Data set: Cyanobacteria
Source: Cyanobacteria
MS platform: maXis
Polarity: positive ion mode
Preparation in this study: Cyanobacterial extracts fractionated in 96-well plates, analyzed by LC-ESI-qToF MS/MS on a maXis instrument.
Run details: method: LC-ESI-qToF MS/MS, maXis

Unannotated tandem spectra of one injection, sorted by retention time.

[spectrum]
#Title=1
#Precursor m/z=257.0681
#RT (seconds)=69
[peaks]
61.0712 = 584
66.9703 = 659
108.9941 = 571
116.9226 = 571
130.1595 = 559
134.9542 = 4819
135.8905 = 646
135.9595 = 609
136.9555 = 559
137.9084 = 696
143.0092 = 646
146.1291 = 745
149.9446 = 621
150.9516 = 571
161.0746 = 671
161.1049 = 621
162.9748 = 596
164.9285 = 659
165.0867 = 646
166.0123 = 2150
176.9491 = 1056
178.9448 = 10000
179.9471 = 1006
180.9411 = 882
181.1154 = 634
181.9573 = 621
184.0209 = 571
189.1562 = 1031
196.9107 = 659
196.9564 = 1677
197.9715 = 807
205.0260 = 596
213.9247 = 1081
218.0862 = 571
219.0984 = 919
239.0090 = 571

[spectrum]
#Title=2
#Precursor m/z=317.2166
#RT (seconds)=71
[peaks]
116.9677 = 495
124.8279 = 699
136.9962 = 663
142.9996 = 446
146.9142 = 531
158.9049 = 458
160.9230 = 531
160.9533 = 603
162.9081 = 458
162.9722 = 10000
163.9774 = 446
169.0062 = 458
179.8162 = 603
180.1712 = 482
180.9359 = 507
180.9833 = 3162
182.9759 = 422
185.1112 = 471
198.9907 = 591
211.0182 = 784
212.9042 = 531
216.9825 = 639
231.0320 = 579
240.9874 = 7710
241.1362 = 579
241.9849 = 471
253.9493 = 422
256.1834 = 458
258.9949 = 567
285.0584 = 507
315.1538 = 374
315.2276 = 1713

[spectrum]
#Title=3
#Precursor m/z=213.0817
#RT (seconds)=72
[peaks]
97.9917 = 1721
98.9720 = 720
99.0394 = 1127
106.9987 = 2363
107.9960 = 1127
115.0260 = 548
116.0027 = 923
127.0397 = 1581
132.9827 = 563
134.9796 = 861
135.0235 = 1096
136.1125 = 767
136.9998 = 10000
137.0846 = 626
137.9969 = 829
139.8782 = 563
146.0056 = 6196
147.0034 = 876
150.9940 = 892
155.0307 = 563
156.0358 = 595
168.9234 = 657
176.0075 = 4475
194.9885 = 720
195.1340 = 657

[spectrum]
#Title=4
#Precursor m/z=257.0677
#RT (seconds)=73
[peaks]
102.9446 = 587
109.1010 = 601
122.9894 = 643
125.1304 = 643
132.9600 = 670
134.9558 = 4707
136.9548 = 796
137.1335 = 629
138.0345 = 587
139.1026 = 852
149.0539 = 796
150.9505 = 629
154.9687 = 838
159.0779 = 601
163.9484 = 754
164.9308 = 670
166.0161 = 852
167.0509 = 615
172.0072 = 601
172.8799 = 629
175.0162 = 1229
176.9456 = 1047
178.9458 = 10000
179.9582 = 601
179.9975 = 768
181.1313 = 712
182.0139 = 587
186.9512 = 740
191.0217 = 643
195.1024 = 684
196.9048 = 643
205.0159 = 838
207.1832 = 684
212.9711 = 712
228.9767 = 810
229.0791 = 643

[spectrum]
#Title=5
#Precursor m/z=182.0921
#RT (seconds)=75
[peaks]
97.9677 = 1345
101.0002 = 1515
102.0033 = 887
102.9976 = 1293
104.0011 = 836
105.9792 = 561
108.0435 = 535
111.9670 = 561
112.0133 = 679
114.9832 = 1058
115.9776 = 640
116.9052 = 509
123.9892 = 1357
127.0340 = 522
134.9163 = 522
136.9867 = 705
137.8474 = 574
140.0076 = 666
141.9593 = 1214
143.9874 = 2428
144.8974 = 522
144.9852 = 10000
145.9852 = 1749
149.9373 = 666
152.0130 = 744
152.9318 = 574
153.0105 = 561
153.9671 = 535
154.9923 = 692
155.0320 = 1685
159.0056 = 522
161.0187 = 614
162.9705 = 1396
163.9832 = 522
167.9548 = 1266
169.0578 = 744

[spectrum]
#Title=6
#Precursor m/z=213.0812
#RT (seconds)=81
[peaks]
97.9936 = 2189
99.0430 = 943
106.9987 = 4734
108.9948 = 729
115.0535 = 801
116.0060 = 1531
123.0554 = 1210
134.9747 = 445
135.0544 = 1494
136.9306 = 747
137.0001 = 10000
138.0061 = 801
145.8905 = 712
145.9843 = 908
146.0052 = 9077
147.0048 = 836
147.8746 = 516
155.0328 = 872
164.9867 = 747
168.9695 = 623
174.0248 = 925
176.0094 = 3896
177.0063 = 623
195.0575 = 676
196.9770 = 925
211.1420 = 783
213.0807 = 729

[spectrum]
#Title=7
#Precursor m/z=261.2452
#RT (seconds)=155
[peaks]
49.9586 = 424
50.9778 = 565
132.9993 = 373
136.9547 = 404
155.0347 = 666
159.0633 = 585
162.9693 = 1120
166.9639 = 353
178.9449 = 414
180.9492 = 303
180.9736 = 394
183.0617 = 616
183.0989 = 817
183.9544 = 363
184.1012 = 414
185.1132 = 10000
185.9516 = 353
186.1160 = 1180
191.0851 = 454
192.9767 = 404
194.0950 = 454
195.1332 = 474
196.1324 = 363
199.9632 = 353
202.9938 = 616
203.0675 = 414
204.9604 = 464
213.0261 = 434
217.0492 = 353
219.0971 = 1807
220.0991 = 383
235.0750 = 545
244.8519 = 353
245.0637 = 383
245.1541 = 373
259.1070 = 394

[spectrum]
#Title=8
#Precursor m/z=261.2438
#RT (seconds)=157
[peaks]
100.9282 = 431
101.0122 = 527
101.9563 = 635
102.0046 = 484
103.1270 = 549
127.0369 = 431
130.0827 = 506
134.9547 = 484
136.9523 = 560
153.0898 = 495
155.0320 = 754
157.0495 = 431
166.9973 = 484
178.0490 = 474
178.9395 = 506
180.9465 = 506
181.0057 = 538
181.9600 = 991
183.0485 = 667
183.0572 = 377
183.0984 = 915
184.0327 = 474
185.1139 = 10000
186.1146 = 1754
197.0447 = 409
211.0991 = 495
217.0528 = 388
218.0625 = 452
219.0332 = 527
219.0971 = 2615
220.1019 = 1873
224.1367 = 377
235.0564 = 420
237.1065 = 743
239.0855 = 474
259.1183 = 409

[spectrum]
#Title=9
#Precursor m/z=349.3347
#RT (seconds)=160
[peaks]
58.8914 = 542
111.0433 = 458
155.0314 = 375
155.0611 = 552
156.8902 = 448
161.9855 = 427
167.0259 = 438
168.9732 = 511
185.1145 = 10000
186.1139 = 1677
195.9349 = 469
197.8979 = 375
198.1051 = 573
198.9659 = 375
216.1015 = 458
218.1481 = 479
219.0749 = 511
225.0318 = 427
230.8810 = 833
249.0864 = 375
253.1351 = 479
255.1304 = 427
265.0946 = 417
275.9004 = 406
281.0872 = 458
298.1836 = 573
303.0308 = 385
316.1348 = 417
321.1145 = 385
333.0946 = 469

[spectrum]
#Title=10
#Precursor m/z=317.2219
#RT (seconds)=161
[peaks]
123.0035 = 1207
154.0889 = 1363
161.9804 = 1610
162.9754 = 5015
163.9771 = 1269
167.0278 = 2787
176.9915 = 1300
179.8754 = 1363
180.9834 = 2168
182.1026 = 1456
185.1171 = 1363
190.0608 = 1517
192.0659 = 1207
194.8613 = 1672
199.1202 = 1486
201.1442 = 1640
211.0181 = 10000
211.8808 = 1363
212.0266 = 1950
219.1006 = 1486
227.0331 = 1331
229.0283 = 1640
232.9446 = 1424
235.0819 = 1207
239.0286 = 1239
239.0890 = 1331
240.9874 = 4954
241.0962 = 1393
245.1763 = 1517
251.1015 = 1517
274.9955 = 1393
285.0208 = 1239
285.0554 = 7433
286.0593 = 1733
288.1097 = 1456
315.2267 = 2508

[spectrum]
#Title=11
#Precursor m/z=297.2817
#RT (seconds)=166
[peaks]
93.0770 = 576
101.0005 = 1163
117.0718 = 566
123.1139 = 525
127.0775 = 515
152.0726 = 720
156.0390 = 515
166.0501 = 638
171.0670 = 566
185.1102 = 957
190.1028 = 638
193.0461 = 576
195.0780 = 566
197.1167 = 864
201.0783 = 844
202.0851 = 1008
204.0751 = 617
213.0730 = 535
217.0499 = 1121
219.0977 = 10000
220.1002 = 1934
221.1100 = 627
223.8153 = 525
226.0987 = 555
231.0776 = 525
237.1078 = 782
251.0485 = 689
257.1104 = 627
258.1044 = 1132
260.1448 = 617
265.0645 = 761
265.1335 = 566
277.0977 = 761
279.1573 = 597
281.1039 = 597
295.1145 = 854

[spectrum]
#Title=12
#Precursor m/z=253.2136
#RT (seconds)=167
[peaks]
105.0641 = 4494
115.0248 = 7080
116.9707 = 4719
119.0480 = 5395
131.9507 = 4944
132.0902 = 5056
133.1021 = 5729
137.0925 = 4944
146.0672 = 4944
147.0356 = 4494
153.0583 = 5729
161.0929 = 4494
165.9708 = 5278
174.0470 = 4944
174.1129 = 5167
175.0678 = 4944
176.1138 = 4494
177.0287 = 7080
177.0885 = 6852
179.1088 = 5395
185.1128 = 10000
193.0854 = 9438
199.0025 = 4719
201.0795 = 4830
202.0485 = 5506
203.9821 = 6630
209.0233 = 6179
212.0867 = 5056
213.0790 = 4944
216.1017 = 6964
217.1619 = 6402
232.0983 = 5506
235.1275 = 4605
236.2058 = 4719
238.1303 = 5278
251.1254 = 9550

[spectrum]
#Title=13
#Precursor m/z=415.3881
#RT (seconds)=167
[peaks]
96.0687 = 223
99.1234 = 223
107.0519 = 241
117.0267 = 228
127.1113 = 223
137.0563 = 223
163.0079 = 272
167.0746 = 232
173.0325 = 223
177.1108 = 255
182.1075 = 259
185.1132 = 4202
186.1172 = 554
193.1569 = 250
197.1135 = 491
200.0819 = 246
216.1076 = 250
219.0983 = 10000
220.1014 = 1411
237.1082 = 759
238.1073 = 322
251.1259 = 357
253.1033 = 2336
254.1087 = 723
275.1212 = 268
279.2224 = 250
281.1242 = 237
292.1263 = 241
297.1545 = 277
319.1645 = 706
332.1368 = 232
346.1897 = 232
375.1806 = 237
396.1990 = 317
397.1918 = 290
413.2751 = 308

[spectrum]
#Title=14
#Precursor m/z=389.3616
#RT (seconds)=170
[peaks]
64.8821 = 964
133.1011 = 1326
135.1142 = 1400
139.0402 = 949
143.1028 = 783
150.0209 = 858
150.0380 = 934
161.0936 = 1913
162.1022 = 813
175.0697 = 1837
179.1075 = 3901
182.1017 = 1552
183.0601 = 813
185.1115 = 1160
190.1324 = 1069
191.0307 = 844
193.0823 = 1220
194.0774 = 889
197.1156 = 10000
201.0787 = 1265
205.0778 = 919
225.1128 = 1160
227.0565 = 798
235.9735 = 828
253.0471 = 934
257.1242 = 1099
259.1223 = 1069
264.1627 = 798
266.0256 = 873
289.1568 = 873
308.1350 = 828
311.1110 = 1416
313.1191 = 919
314.1232 = 949
348.1735 = 964
387.1807 = 1400

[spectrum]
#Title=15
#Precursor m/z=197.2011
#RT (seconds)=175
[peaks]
71.0812 = 783
95.0153 = 689
103.0496 = 689
105.0733 = 1283
107.0837 = 1647
111.0848 = 769
113.0199 = 1093
121.0234 = 689
121.0663 = 810
126.0377 = 675
127.0360 = 931
133.1014 = 1336
134.1087 = 824
134.9776 = 1215
135.1154 = 3888
137.0952 = 1026
141.0172 = 5375
141.0585 = 810
142.0442 = 769
143.0222 = 689
145.0385 = 864
148.0374 = 2241
151.1077 = 1174
153.0888 = 1323
157.0497 = 864
157.9971 = 756
158.0277 = 689
159.9748 = 850
161.0938 = 5008
169.0507 = 931
178.0907 = 742
179.1057 = 10000
180.1075 = 1093
186.0567 = 716
191.0376 = 837
195.0956 = 1202

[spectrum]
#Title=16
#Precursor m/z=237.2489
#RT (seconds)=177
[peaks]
91.0654 = 3675
98.9718 = 3403
125.0642 = 4084
125.0950 = 7485
129.0706 = 3472
134.9821 = 3675
137.0916 = 3675
142.0774 = 3878
146.1069 = 3945
149.0998 = 3540
151.1184 = 3403
158.0177 = 4561
159.1152 = 8776
160.0881 = 3403
160.9907 = 3540
161.0931 = 3607
163.0750 = 5852
166.0439 = 3675
167.0634 = 4831
170.0291 = 3540
175.0895 = 4151
177.1271 = 4696
181.0858 = 8573
187.0678 = 3675
187.1385 = 3472
191.1477 = 4016
197.0077 = 3472
198.0313 = 4016
198.0649 = 3945
207.0999 = 4219
210.0850 = 3607
216.0654 = 4084
219.1372 = 10000
221.1148 = 5510
224.0677 = 3810
233.0337 = 4899

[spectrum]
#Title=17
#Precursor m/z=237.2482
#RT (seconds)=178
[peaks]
68.0523 = 3475
105.0689 = 4541
109.0646 = 5035
110.1026 = 3545
118.1409 = 3475
122.0683 = 3760
133.1068 = 3690
134.9815 = 3545
135.0763 = 3690
138.0106 = 3760
142.0797 = 3760
144.0829 = 3333
147.0777 = 5889
151.0728 = 5748
154.0135 = 3333
159.1124 = 6667
160.8921 = 4184
161.0927 = 3545
161.9767 = 3972
163.0753 = 5677
168.0807 = 3404
170.0704 = 3831
173.8199 = 3404
180.1091 = 3333
181.0289 = 4184
181.0871 = 10000
183.0802 = 3333
189.0897 = 6455
199.0320 = 4326
201.1251 = 4399
204.0745 = 4184
214.0255 = 3545
219.1337 = 7091
220.0555 = 3972
225.0919 = 3690
235.1305 = 6596

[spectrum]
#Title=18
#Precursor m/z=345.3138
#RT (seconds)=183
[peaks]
95.0474 = 4902
109.0974 = 7447
113.0595 = 4902
121.0987 = 4902
145.0669 = 4801
145.1006 = 4801
146.0608 = 5098
159.1273 = 6862
163.0570 = 4801
184.1179 = 5098
185.1202 = 10000
186.0318 = 6565
190.0867 = 4801
193.1192 = 4801
195.1181 = 5390
200.1562 = 4801
201.0366 = 5293
203.0958 = 4801
229.1563 = 5882
233.0798 = 8431
237.0580 = 4902
237.1837 = 5390
243.1444 = 5000
252.1057 = 5098
253.1569 = 6370
255.1388 = 5488
259.1300 = 5585
263.1042 = 5195
267.1199 = 6959
276.1401 = 5293
287.1618 = 5000
292.2196 = 5000
300.2059 = 4902
329.1602 = 7154
335.6801 = 5882
343.1949 = 7349

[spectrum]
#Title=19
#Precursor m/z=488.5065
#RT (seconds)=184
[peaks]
99.0823 = 7500
127.0917 = 7025
153.0910 = 5836
159.1172 = 5954
167.0037 = 6193
173.0569 = 5954
190.9985 = 6551
195.0833 = 8576
197.1212 = 7025
205.1190 = 5836
231.0880 = 5954
242.0842 = 6071
247.1789 = 6551
251.1775 = 6429
263.0589 = 6429
279.1206 = 7622
325.1661 = 7740
346.0840 = 6071
349.6989 = 6311
353.1830 = 6429
354.1822 = 6908
370.2039 = 7143
383.1936 = 6193
390.1287 = 5954
406.1807 = 6193
441.7194 = 5954
455.2460 = 6786
470.2787 = 10000
471.1638 = 6429
471.2424 = 7857
473.2242 = 6429
481.2159 = 6071
485.2745 = 5954
485.3672 = 6311
486.2391 = 7979
486.3716 = 6551

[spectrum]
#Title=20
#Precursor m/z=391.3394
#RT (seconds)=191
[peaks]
78.9193 = 567
109.0963 = 606
134.0742 = 626
146.1056 = 596
149.0959 = 674
160.0851 = 635
179.0916 = 557
213.1266 = 674
217.0810 = 889
227.1259 = 2288
233.1132 = 762
245.1153 = 684
248.1133 = 577
255.0966 = 762
261.0941 = 616
262.1142 = 772
271.0901 = 772
286.1133 = 1515
294.1105 = 587
301.1012 = 801
301.1801 = 645
302.1573 = 1017
302.9981 = 587
303.1190 = 635
313.1756 = 762
315.1186 = 10000
316.1212 = 3127
318.1838 = 899
327.1601 = 743
329.1766 = 909
333.1301 = 1007
343.1528 = 2014
344.1485 = 577
371.2615 = 596
373.1945 = 674
389.1914 = 2737

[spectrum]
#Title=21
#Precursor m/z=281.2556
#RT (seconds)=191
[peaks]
119.0465 = 4474
119.0884 = 4386
129.0667 = 4912
136.9954 = 5879
139.0057 = 4298
143.0892 = 4035
155.0770 = 4563
155.1191 = 6577
159.0846 = 4123
162.9681 = 4563
166.0640 = 4735
169.1010 = 4212
179.0726 = 4823
187.9937 = 4474
194.0800 = 5177
197.0910 = 6228
205.1425 = 5088
206.0831 = 4123
207.0326 = 4912
213.2108 = 4386
216.1848 = 4212
217.0517 = 4212
218.0437 = 4912
234.9976 = 4651
237.0825 = 6228
239.1429 = 4298
242.0101 = 4386
245.1031 = 4823
247.1322 = 4298
249.1122 = 10000
252.0583 = 4651
253.0829 = 4563
253.2190 = 4298
275.0764 = 4474
279.1162 = 6754
279.1511 = 6493

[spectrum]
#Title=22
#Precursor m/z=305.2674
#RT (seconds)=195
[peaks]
116.1138 = 2079
121.0628 = 2167
134.0760 = 2522
139.0708 = 2388
139.1037 = 2256
147.0798 = 2256
149.0971 = 4291
152.1539 = 2212
155.1135 = 2610
159.1189 = 2167
160.1211 = 2522
171.1169 = 2256
179.0841 = 2565
180.0894 = 2256
194.0681 = 2610
199.1516 = 2522
201.1304 = 3629
211.1260 = 2345
216.0874 = 2433
217.1563 = 2124
221.1567 = 2345
224.1347 = 3980
225.0860 = 2388
225.1407 = 2477
227.1222 = 10000
228.9626 = 2301
229.1463 = 2477
233.1457 = 2433
243.0658 = 2345
245.1426 = 2212
247.1309 = 4823
269.1768 = 2079
283.1333 = 2477
288.2015 = 2477
289.1801 = 2388
290.1811 = 2079

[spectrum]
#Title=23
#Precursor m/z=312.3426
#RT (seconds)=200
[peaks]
91.0535 = 5144
107.0818 = 4856
115.0316 = 4758
117.0012 = 5242
117.0270 = 4856
123.1175 = 7863
133.1033 = 10000
135.1142 = 4661
138.1304 = 8058
143.1127 = 7285
146.0171 = 4758
151.0784 = 5339
154.1265 = 5242
157.1037 = 5534
164.1403 = 4856
165.1519 = 4758
179.1642 = 7668
185.1123 = 4953
187.1430 = 4953
191.0696 = 4758
199.1503 = 5534
201.0914 = 4856
213.1609 = 4856
221.1519 = 6603
228.0695 = 5534
233.1535 = 8542
237.1119 = 7863
258.1213 = 4953
267.0950 = 4953
269.1885 = 8159
277.1795 = 5242
277.2085 = 4856
278.2431 = 5437
295.2301 = 8253
297.1855 = 5924
299.0601 = 6022

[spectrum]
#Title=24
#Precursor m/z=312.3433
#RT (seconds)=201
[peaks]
80.9473 = 4180
95.0498 = 4018
103.0550 = 4264
107.0822 = 4264
109.0276 = 4591
110.1065 = 4099
111.0481 = 5246
122.0988 = 3936
127.0400 = 4591
129.0711 = 4426
130.0859 = 4591
130.9452 = 5084
135.0805 = 3852
136.1207 = 4018
143.0880 = 4018
147.0773 = 3936
150.1315 = 4264
163.0772 = 5986
164.1447 = 10000
170.1011 = 4018
172.1184 = 8197
187.1514 = 3936
196.1672 = 4673
200.0659 = 4180
211.0862 = 4919
216.0061 = 4426
216.0822 = 3936
224.1056 = 3936
233.1157 = 4673
233.1464 = 4180
263.0911 = 4018
269.1090 = 4264
277.1029 = 4180
277.1763 = 4838
278.1838 = 6148
295.1991 = 6803

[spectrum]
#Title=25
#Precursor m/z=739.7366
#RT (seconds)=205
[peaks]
107.0830 = 666
109.1001 = 905
115.9982 = 666
122.1073 = 628
125.0983 = 603
127.0750 = 779
145.1001 = 641
149.0965 = 1017
161.0958 = 603
205.0868 = 1055
206.1368 = 616
210.1011 = 666
223.1084 = 641
223.1321 = 1093
227.1034 = 992
237.1095 = 792
300.2050 = 628
309.1323 = 704
315.1828 = 641
345.0623 = 653
357.2250 = 691
373.1031 = 628
377.2310 = 1068
381.2015 = 10000
382.2049 = 4021
383.2055 = 892
391.2764 = 678
467.2706 = 716
522.1839 = 741
553.3183 = 704
628.3960 = 666
630.3783 = 616
680.3778 = 628
736.4072 = 905
737.3303 = 616
737.3752 = 678

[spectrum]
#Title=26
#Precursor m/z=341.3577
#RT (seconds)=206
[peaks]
74.0814 = 6024
105.0360 = 5913
105.0687 = 6560
145.1051 = 9676
146.0775 = 5700
147.0266 = 5594
151.0714 = 7638
161.0983 = 7638
163.1315 = 7097
184.0271 = 6667
188.0754 = 6667
189.0885 = 10000
189.1418 = 5913
193.0997 = 5483
202.0325 = 6667
203.1143 = 5271
205.1445 = 6560
211.1532 = 8816
215.8951 = 5483
234.0646 = 6237
238.0669 = 6130
241.1417 = 5377
254.2045 = 7314
256.1817 = 5913
257.2242 = 5913
270.1154 = 6130
292.1208 = 6024
293.2067 = 5483
294.2161 = 7203
303.2265 = 5594
313.1857 = 5594
319.9051 = 5700
327.1203 = 5913
327.1563 = 6024
339.1651 = 6773
339.2732 = 10000

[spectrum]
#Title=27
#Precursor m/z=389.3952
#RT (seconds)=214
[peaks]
98.9757 = 2075
138.0458 = 2122
142.9397 = 2641
155.0872 = 3018
156.8890 = 3112
165.0888 = 2028
167.1012 = 2122
173.0888 = 2028
177.0089 = 2216
187.1031 = 2122
197.1230 = 2310
198.0536 = 2358
201.0922 = 2122
205.0850 = 2122
207.0674 = 2405
224.0348 = 2075
230.0493 = 2216
233.1532 = 2405
238.0461 = 2075
239.1865 = 2641
242.1221 = 2830
255.1389 = 2122
265.9237 = 2075
272.1280 = 2075
287.1302 = 2358
287.1706 = 2216
309.1571 = 2075
315.1219 = 3395
317.0970 = 2075
329.1795 = 3630
333.1243 = 5800
333.9769 = 2358
344.1406 = 2782
348.2317 = 2358
357.2071 = 2169
387.2132 = 10000

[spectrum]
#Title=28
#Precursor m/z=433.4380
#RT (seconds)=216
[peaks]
61.9872 = 819
109.0208 = 646
119.0813 = 646
123.0421 = 646
142.0845 = 804
151.0817 = 661
159.1202 = 675
177.1281 = 733
180.0986 = 718
183.1214 = 977
184.0428 = 733
195.0103 = 718
209.0940 = 776
214.0316 = 690
215.0692 = 690
233.1483 = 934
237.0954 = 661
256.2049 = 762
266.1087 = 819
268.1414 = 762
287.1385 = 762
295.1394 = 762
299.2012 = 661
301.0968 = 762
313.1656 = 762
325.1342 = 661
331.1910 = 1235
357.1405 = 661
357.2017 = 10000
358.2053 = 2744
371.1974 = 661
373.1651 = 1107
390.1418 = 733
399.1982 = 675
406.1620 = 675
431.2435 = 1235

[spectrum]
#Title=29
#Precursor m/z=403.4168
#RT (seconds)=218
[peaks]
106.8594 = 2740
127.0362 = 3058
143.0089 = 3312
150.1075 = 2740
157.1012 = 6181
159.0777 = 3058
166.0544 = 2930
167.0842 = 3440
174.1431 = 3887
180.0705 = 2930
194.1140 = 3058
199.0549 = 2930
217.0994 = 3121
220.0766 = 3121
235.1022 = 2930
237.1600 = 2995
244.1050 = 2930
252.0719 = 2867
259.1246 = 3058
268.0798 = 3249
277.2025 = 3377
281.1101 = 2930
287.1879 = 2867
297.0743 = 3505
310.1134 = 3186
311.1534 = 2804
325.1310 = 3377
334.1810 = 4013
335.6960 = 3631
337.1047 = 3377
341.2086 = 2804
357.1785 = 3121
359.2046 = 2867
368.1944 = 3186
384.7137 = 2804
401.2268 = 10000

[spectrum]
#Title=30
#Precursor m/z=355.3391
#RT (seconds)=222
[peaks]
131.0856 = 2407
135.0790 = 2492
137.0589 = 1652
145.1030 = 1594
147.9482 = 1507
148.0668 = 1798
149.0936 = 1594
157.1002 = 2347
161.0945 = 2087
163.1950 = 1594
165.0713 = 1537
168.1148 = 1652
195.1190 = 2029
200.9941 = 1710
210.0219 = 1478
216.0424 = 1478
226.9517 = 1682
227.1106 = 1623
239.1378 = 1652
241.1195 = 2232
257.1618 = 1449
259.1184 = 1652
273.1491 = 10000
274.1017 = 1449
274.1504 = 3508
276.1193 = 1537
288.0757 = 1507
295.1654 = 4147
296.1702 = 2145
299.1525 = 3363
305.1722 = 1478
311.1367 = 1594
329.1770 = 2347
336.2251 = 1507
340.1405 = 1798
341.2130 = 1507

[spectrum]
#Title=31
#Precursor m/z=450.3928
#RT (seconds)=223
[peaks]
112.9926 = 7499
139.0352 = 6527
142.0753 = 6251
143.0828 = 6527
145.0268 = 6251
156.0406 = 7918
165.0892 = 6665
168.1096 = 7084
170.1124 = 9166
177.0331 = 7222
181.1044 = 6251
185.0976 = 6251
185.1353 = 6112
186.1303 = 6112
187.1498 = 7084
192.0845 = 8890
193.0012 = 6527
194.2084 = 7637
207.0965 = 6389
214.0786 = 7361
225.2103 = 8333
232.1158 = 6803
234.0662 = 7775
257.0820 = 6527
261.0926 = 6251
327.1869 = 6251
331.1001 = 7361
343.1528 = 6251
349.1651 = 7084
360.6545 = 6803
363.1757 = 10000
373.2036 = 7499
391.1996 = 6527
396.1990 = 6803
447.2444 = 10000
448.2379 = 8752

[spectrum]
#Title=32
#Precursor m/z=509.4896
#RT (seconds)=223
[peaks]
82.0814 = 4889
90.0619 = 5554
112.0849 = 4889
123.0490 = 5111
131.0849 = 5665
149.1049 = 6778
157.0963 = 4667
159.1130 = 5000
180.9920 = 5222
185.0704 = 5887
195.1079 = 6999
199.1421 = 5443
207.0794 = 5111
228.0922 = 5554
235.0658 = 5000
236.0950 = 5554
254.1583 = 4667
262.1026 = 4889
328.9637 = 4778
335.1387 = 6445
338.1873 = 5776
346.1138 = 5998
351.1833 = 5776
368.6836 = 4778
371.1981 = 6109
378.1890 = 5443
385.1201 = 5665
391.6887 = 5111
399.7478 = 6667
427.2303 = 5000
427.6787 = 5665
434.0975 = 5554
490.2921 = 5000
492.2150 = 5776
507.2094 = 7554
507.2483 = 10000

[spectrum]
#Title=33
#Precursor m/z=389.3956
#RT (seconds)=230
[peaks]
103.0655 = 3798
121.0636 = 3565
148.9832 = 4031
149.0974 = 4959
157.0636 = 4031
163.0723 = 4186
175.1422 = 4031
179.1092 = 3643
181.0184 = 4186
187.1095 = 5736
203.1076 = 4031
218.0267 = 3953
219.1004 = 4730
220.1059 = 4031
230.8983 = 3720
231.1006 = 4031
262.1472 = 5503
270.2047 = 3643
275.2026 = 6897
277.1404 = 4573
284.1171 = 3876
285.2317 = 3643
297.0466 = 4264
303.1397 = 4420
308.9727 = 5891
310.9804 = 3798
322.0452 = 3953
323.1237 = 4420
333.1288 = 8140
349.0864 = 3720
349.1682 = 3798
354.1460 = 4808
369.1289 = 4031
379.1563 = 4495
387.2155 = 10000
387.2677 = 4730

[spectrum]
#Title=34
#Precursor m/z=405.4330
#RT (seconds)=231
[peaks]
134.1048 = 1573
137.0566 = 1503
139.0720 = 1957
147.1119 = 1469
149.0587 = 2237
181.1231 = 2131
187.1062 = 1643
193.0233 = 1643
206.0583 = 1957
210.1402 = 2063
213.1217 = 1469
241.0082 = 1433
248.1604 = 1538
289.1439 = 1957
293.1265 = 1853
298.0494 = 1433
302.0788 = 1713
304.0395 = 1818
313.8321 = 1538
315.1165 = 1888
317.0984 = 4159
319.1562 = 1469
320.1453 = 1782
326.1834 = 1469
333.1306 = 6885
334.1347 = 3496
339.1687 = 1469
348.1396 = 1643
359.1451 = 1678
360.1861 = 1853
365.1578 = 1538
370.2134 = 1538
375.2306 = 1503
387.1820 = 2167
391.2123 = 1853
403.2460 = 10000

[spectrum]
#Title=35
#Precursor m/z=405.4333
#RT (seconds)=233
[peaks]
121.0968 = 2051
122.0732 = 2462
127.0431 = 2153
129.0606 = 2051
135.0768 = 2564
157.1039 = 2614
178.0753 = 2000
179.1470 = 2102
181.0965 = 2307
195.1164 = 2307
203.0674 = 2307
204.2544 = 2411
206.9765 = 2206
207.0566 = 2000
213.0900 = 2307
214.0642 = 2051
222.0800 = 2102
239.1134 = 2307
250.0009 = 2257
254.0792 = 2000
263.2025 = 2974
264.1299 = 2257
313.2052 = 2257
316.9102 = 2257
333.1321 = 10000
334.1270 = 2411
338.1620 = 2051
343.1899 = 2102
347.1604 = 2051
347.2235 = 2206
367.2410 = 2257
373.1062 = 2462
373.1562 = 2769
396.2033 = 2462
403.2459 = 9949
403.3288 = 2307

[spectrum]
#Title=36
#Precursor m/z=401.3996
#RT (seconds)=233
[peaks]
109.1002 = 6167
113.0541 = 2922
117.0839 = 3311
119.0428 = 2986
133.0952 = 2793
134.0012 = 3247
144.0867 = 2793
159.0780 = 4221
161.0290 = 3635
161.0972 = 5972
169.1019 = 3442
179.1060 = 2856
181.1046 = 3311
208.1432 = 3376
223.1042 = 2986
234.0511 = 2856
240.1453 = 2986
247.1460 = 3442
259.1474 = 2986
261.1115 = 2856
261.1855 = 3118
275.0383 = 2793
281.1105 = 3052
283.0857 = 2856
289.1340 = 4285
297.1366 = 3052
297.6856 = 2793
302.2209 = 2856
312.1215 = 3181
333.1280 = 10000
333.8834 = 2922
337.1162 = 3701
365.2456 = 3052
397.2377 = 2986
399.2092 = 4026
399.3054 = 3767

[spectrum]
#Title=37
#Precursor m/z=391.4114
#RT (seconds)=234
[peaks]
109.1031 = 287
123.0777 = 498
124.0155 = 346
125.0592 = 316
139.0403 = 287
149.0948 = 398
151.0341 = 316
163.0756 = 281
181.0268 = 322
195.1211 = 293
196.1265 = 316
199.1056 = 293
220.0979 = 281
220.8569 = 328
227.1376 = 410
237.1249 = 275
259.1088 = 334
261.1082 = 287
261.1350 = 281
266.1223 = 387
280.1603 = 357
282.0787 = 287
284.1277 = 293
289.1270 = 281
304.1054 = 281
313.1346 = 281
313.1592 = 293
320.1311 = 275
331.1400 = 275
333.1019 = 311
333.2052 = 311
351.1983 = 305
355.1622 = 293
382.6873 = 299
389.1884 = 363
389.2307 = 10000

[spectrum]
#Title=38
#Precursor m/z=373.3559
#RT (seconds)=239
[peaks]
121.0593 = 6618
125.0545 = 6912
143.0873 = 7647
159.1479 = 8971
165.0736 = 6618
166.8244 = 6471
169.1083 = 10000
180.0186 = 7353
182.1044 = 7794
183.1208 = 8676
191.0734 = 8529
200.0977 = 6765
211.1478 = 8235
214.9117 = 8382
226.0260 = 8382
229.1479 = 6618
234.9342 = 7059
245.1288 = 7059
250.0570 = 6912
254.1992 = 7500
255.1582 = 7353
262.0604 = 7059
269.1003 = 9412
273.1914 = 7059
277.1239 = 7059
288.0719 = 7794
294.2207 = 7353
300.1999 = 6765
305.1747 = 7647
306.1279 = 6618
331.2083 = 7059
350.1655 = 7059
354.2022 = 8676
355.2404 = 6912
357.1761 = 7059
371.1762 = 8529

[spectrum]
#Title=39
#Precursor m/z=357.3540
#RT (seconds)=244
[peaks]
133.0634 = 850
141.1287 = 816
143.0428 = 764
145.1089 = 868
153.0899 = 746
165.0924 = 798
173.0820 = 868
180.0008 = 868
182.1053 = 764
189.1211 = 1267
192.1018 = 972
194.1065 = 746
210.0141 = 816
212.9926 = 798
213.1283 = 816
240.9858 = 764
246.0593 = 885
251.1009 = 833
255.1351 = 781
256.1713 = 850
263.8979 = 868
277.1536 = 1509
290.1712 = 920
307.9810 = 885
314.6976 = 764
318.1157 = 781
318.1842 = 816
327.1269 = 816
333.1939 = 920
341.2101 = 1509
341.6739 = 920
342.2231 = 833
342.2627 = 1024
355.1892 = 10000
355.2648 = 868
355.2894 = 798

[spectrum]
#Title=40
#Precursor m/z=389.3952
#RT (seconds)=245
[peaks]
109.0981 = 5554
129.0655 = 5800
145.1065 = 6543
149.0202 = 5554
167.0940 = 7406
169.1022 = 10000
177.0037 = 5800
177.1662 = 6297
179.1107 = 5800
191.1029 = 6172
192.0273 = 5680
195.1587 = 5926
196.1189 = 5926
204.0617 = 6663
205.0578 = 5429
205.1290 = 6046
209.0491 = 5429
209.1326 = 6046
214.9129 = 5554
221.1032 = 5800
235.1612 = 5680
264.1468 = 6046
275.1412 = 5800
291.1618 = 7406
303.1187 = 9257
305.2354 = 6663
311.0406 = 5554
312.9738 = 6417
315.0754 = 6297
318.1736 = 5800
366.0990 = 6172
370.1421 = 6914
377.1424 = 6297
379.1933 = 6046
387.1705 = 6172
387.2246 = 7777
